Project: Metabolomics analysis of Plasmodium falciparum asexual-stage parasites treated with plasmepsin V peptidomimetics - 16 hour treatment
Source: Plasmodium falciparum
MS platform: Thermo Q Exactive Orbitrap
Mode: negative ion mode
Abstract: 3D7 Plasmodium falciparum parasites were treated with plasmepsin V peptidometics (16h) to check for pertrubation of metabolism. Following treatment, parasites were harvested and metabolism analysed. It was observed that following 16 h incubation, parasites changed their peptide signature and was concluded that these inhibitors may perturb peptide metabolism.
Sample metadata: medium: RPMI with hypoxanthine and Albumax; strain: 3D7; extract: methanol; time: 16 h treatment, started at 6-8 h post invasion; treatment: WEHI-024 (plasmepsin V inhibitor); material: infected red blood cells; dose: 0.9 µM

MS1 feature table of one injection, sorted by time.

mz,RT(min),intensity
612.370,7.60,2.8e5
159.066,7.60,2.7e5
173.082,7.60,2.2e5
127.077,7.60,2.2e5
112.833,7.60,1.9e5
227.057,7.60,1.7e5
217.108,7.60,1.7e5
335.101,7.60,1.6e5
951.430,7.60,1.6e5
185.045,7.60,1.3e5
128.333,7.60,1.1e5
170.082,7.62,2.8e5
136.040,7.62,2.5e5
965.668,7.62,2.1e5
186.114,7.62,2.0e5
213.114,7.62,1.9e5
145.087,7.62,1.8e5
154.992,7.62,1.6e5
120.045,7.62,9.0e4
244.020,7.63,2.9e5
306.077,7.63,2.6e5
813.473,7.63,2.6e5
87.045,7.63,2.0e5
309.992,7.63,1.9e5
169.098,7.63,1.8e5
187.109,7.65,1.8e5
408.412,7.65,1.7e5
461.394,7.65,1.0e5
122.958,7.66,1.3e5
355.430,7.66,1.2e5
295.405,7.68,2.0e5
610.825,7.69,1.2e5
188.962,7.69,1.0e5
137.036,7.69,7.5e4
873.673,7.71,1.3e5
325.184,7.71,1.3e5
85.030,7.73,8.0e4
760.755,7.74,1.1e5
177.023,7.74,1.1e5
188.968,7.74,1.0e5
